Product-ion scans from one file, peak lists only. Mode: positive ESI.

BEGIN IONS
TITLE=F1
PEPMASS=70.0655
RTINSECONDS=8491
41.038 44
53.939 35
70.065 100
END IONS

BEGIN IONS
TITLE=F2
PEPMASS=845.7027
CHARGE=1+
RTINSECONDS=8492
100.947 3
313.108 7
317.207 5
496.786 4
503.405 11
505.844 4
549.374 3
573.157 1
706.938 2
727.505 5
738.467 11
749.750 2
773.416 4
777.109 6
778.520 4
798.766 4
813.013 5
845.695 100
END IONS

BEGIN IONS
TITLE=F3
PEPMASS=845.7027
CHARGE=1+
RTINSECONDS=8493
336.922 1
352.892 1
400.360 1
429.317 1
457.259 3
492.185 3
547.477 4
599.509 1
641.835 1
749.266 12
760.575 1
778.551 1
812.012 4
813.985 7
845.696 100
END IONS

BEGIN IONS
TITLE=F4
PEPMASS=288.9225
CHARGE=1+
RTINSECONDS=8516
52.940 20
85.064 15
90.978 100
112.968 24
128.868 19
138.876 19
152.887 26
165.868 19
166.872 36
168.921 33
168.947 4
173.134 15
173.156 3
182.899 10
END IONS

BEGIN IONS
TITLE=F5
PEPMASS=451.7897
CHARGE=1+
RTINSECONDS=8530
141.124 48
143.030 49
174.877 74
204.070 19
247.046 10
262.097 20
272.800 46
295.186 46
314.796 19
316.797 51
317.857 9
323.787 43
324.785 33
330.796 100
361.792 36
402.856 38
406.793 17
420.349 46
END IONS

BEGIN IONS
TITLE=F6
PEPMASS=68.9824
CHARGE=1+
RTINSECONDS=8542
69.043 100
69.227 4
69.425 4
END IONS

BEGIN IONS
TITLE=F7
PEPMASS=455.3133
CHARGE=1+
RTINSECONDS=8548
111.077 11
144.076 7
151.064 13
158.967 15
222.817 3
246.785 12
262.871 2
290.784 4
315.153 16
318.788 9
319.779 15
320.802 10
329.172 9
380.781 11
381.756 8
410.751 11
448.337 4
455.310 100
END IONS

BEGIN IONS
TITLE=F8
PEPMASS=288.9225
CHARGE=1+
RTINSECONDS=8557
51.939 2
90.977 100
91.055 5
105.112 2
109.097 4
113.962 5
124.959 4
166.870 16
168.888 3
175.148 8
180.861 5
180.914 10
183.898 3
207.115 3
243.211 3
END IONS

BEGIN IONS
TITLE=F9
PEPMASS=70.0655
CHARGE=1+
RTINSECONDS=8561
53.939 100
END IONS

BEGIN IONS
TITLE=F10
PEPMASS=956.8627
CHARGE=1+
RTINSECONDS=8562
74.097 100
75.101 4
81.069 4
100.112 5
114.097 2
446.898 3
END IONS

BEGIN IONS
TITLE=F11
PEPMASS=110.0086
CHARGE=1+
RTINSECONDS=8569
59.931 2
68.982 100
81.938 47
94.064 15
END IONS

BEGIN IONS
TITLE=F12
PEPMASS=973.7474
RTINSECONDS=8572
90.092 24
90.975 8
287.233 5
287.997 7
665.508 7
692.835 4
702.878 2
837.997 3
903.673 2
905.603 4
905.754 100
906.756 24
973.740 4
END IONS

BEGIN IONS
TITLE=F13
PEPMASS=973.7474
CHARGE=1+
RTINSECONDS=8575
184.073 4
259.244 2
712.812 3
751.733 2
832.662 2
897.583 4
905.754 100
905.945 2
906.756 32
907.863 2
957.764 3
973.749 21
END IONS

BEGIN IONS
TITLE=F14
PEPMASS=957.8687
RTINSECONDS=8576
74.097 100
75.100 9
80.947 4
309.184 3
549.762 3
573.439 6
686.755 4
889.733 2
899.537 5
END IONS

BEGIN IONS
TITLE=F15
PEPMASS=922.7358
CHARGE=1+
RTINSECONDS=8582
70.029 2
166.957 1
241.229 1
320.218 1
378.907 1
446.889 2
476.839 1
577.504 1
636.786 2
717.786 2
756.805 1
786.765 1
787.862 2
790.976 1
861.410 1
876.670 1
894.564 1
922.733 100
END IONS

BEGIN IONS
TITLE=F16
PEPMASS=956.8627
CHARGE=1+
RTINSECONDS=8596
46.066 4
74.097 100
83.088 2
137.133 2
888.963 2
END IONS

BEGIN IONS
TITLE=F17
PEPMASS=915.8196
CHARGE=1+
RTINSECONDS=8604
46.065 47
99.079 13
226.954 3
272.018 11
272.056 1
440.867 11
453.328 6
596.988 5
604.527 10
629.541 3
635.515 4
696.838 7
706.675 10
779.163 1
780.558 14
870.011 4
881.502 8
915.815 100
END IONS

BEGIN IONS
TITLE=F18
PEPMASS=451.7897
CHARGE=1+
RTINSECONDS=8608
71.085 44
90.976 68
125.043 56
150.025 48
157.098 32
234.061 63
238.895 11
271.801 18
273.910 12
279.842 31
288.239 30
316.802 35
339.822 32
354.273 26
361.324 87
369.792 94
377.248 38
406.795 100
END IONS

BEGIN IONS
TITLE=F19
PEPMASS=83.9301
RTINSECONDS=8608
41.040 25
51.940 39
51.950 7
55.052 58
55.945 49
56.059 100
69.056 19
83.928 75
END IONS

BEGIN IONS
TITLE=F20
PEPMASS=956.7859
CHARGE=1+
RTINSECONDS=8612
74.096 80
75.099 2
86.095 3
100.108 3
224.165 3
369.344 2
601.499 2
955.011 2
956.774 100
END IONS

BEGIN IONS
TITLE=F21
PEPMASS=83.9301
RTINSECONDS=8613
43.031 28
54.937 26
55.055 68
55.945 80
55.973 3
56.052 100
67.936 20
69.058 31
END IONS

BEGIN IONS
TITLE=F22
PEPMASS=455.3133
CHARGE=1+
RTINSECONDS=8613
64.976 9
82.072 8
100.111 10
143.032 3
175.873 10
188.029 3
189.041 6
259.990 4
273.795 9
274.787 3
309.160 3
309.221 2
319.794 10
329.169 16
354.840 2
381.787 6
409.788 5
455.313 100
END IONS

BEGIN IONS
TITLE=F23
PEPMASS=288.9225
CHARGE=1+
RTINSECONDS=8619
90.977 100
112.968 30
150.877 7
154.124 18
154.156 3
164.871 8
170.868 10
184.910 12
185.974 3
196.889 13
198.898 9
212.235 6
212.873 5
212.911 13
228.907 17
253.226 10
267.081 4
END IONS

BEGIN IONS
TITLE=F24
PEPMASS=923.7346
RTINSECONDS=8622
129.068 5
201.158 5
205.194 4
226.951 8
248.914 2
250.914 1
313.249 8
516.861 2
577.517 23
605.535 1
627.533 1
651.522 3
726.337 1
773.727 2
778.145 7
855.741 2
907.770 3
923.736 100
END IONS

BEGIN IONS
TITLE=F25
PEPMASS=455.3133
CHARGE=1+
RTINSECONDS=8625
57.069 8
90.976 12
122.055 2
170.999 3
173.855 4
245.901 11
282.970 3
315.160 3
319.790 17
365.800 2
386.898 17
387.194 5
408.096 4
408.774 2
409.789 9
410.782 6
412.247 5
455.310 100
END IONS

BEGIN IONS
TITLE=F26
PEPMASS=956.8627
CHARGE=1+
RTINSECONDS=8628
46.066 4
74.097 100
75.099 4
100.111 5
156.986 5
576.934 2
745.356 3
941.476 2
END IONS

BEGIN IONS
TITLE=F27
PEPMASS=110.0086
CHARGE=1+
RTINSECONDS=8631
53.939 7
64.996 32
68.983 100
93.045 21
END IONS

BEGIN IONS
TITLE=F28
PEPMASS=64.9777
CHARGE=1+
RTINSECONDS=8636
62.015 100
END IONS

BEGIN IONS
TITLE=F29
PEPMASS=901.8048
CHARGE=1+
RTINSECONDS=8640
82.073 5
123.114 5
263.235 7
290.255 7
577.518 11
578.519 26
599.501 22
600.505 44
601.519 32
602.519 71
603.532 35
604.538 80
605.532 14
606.548 7
627.532 12
628.537 31
884.774 37
901.803 100
END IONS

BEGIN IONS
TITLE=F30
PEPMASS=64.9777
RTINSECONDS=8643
64.928 100
64.972 2
END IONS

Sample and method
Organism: Homo sapiens
Mass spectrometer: 6545 Q-TOF LC/MS
Title: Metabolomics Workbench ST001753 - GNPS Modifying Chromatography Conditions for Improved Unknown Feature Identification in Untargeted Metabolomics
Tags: GNPS
Repository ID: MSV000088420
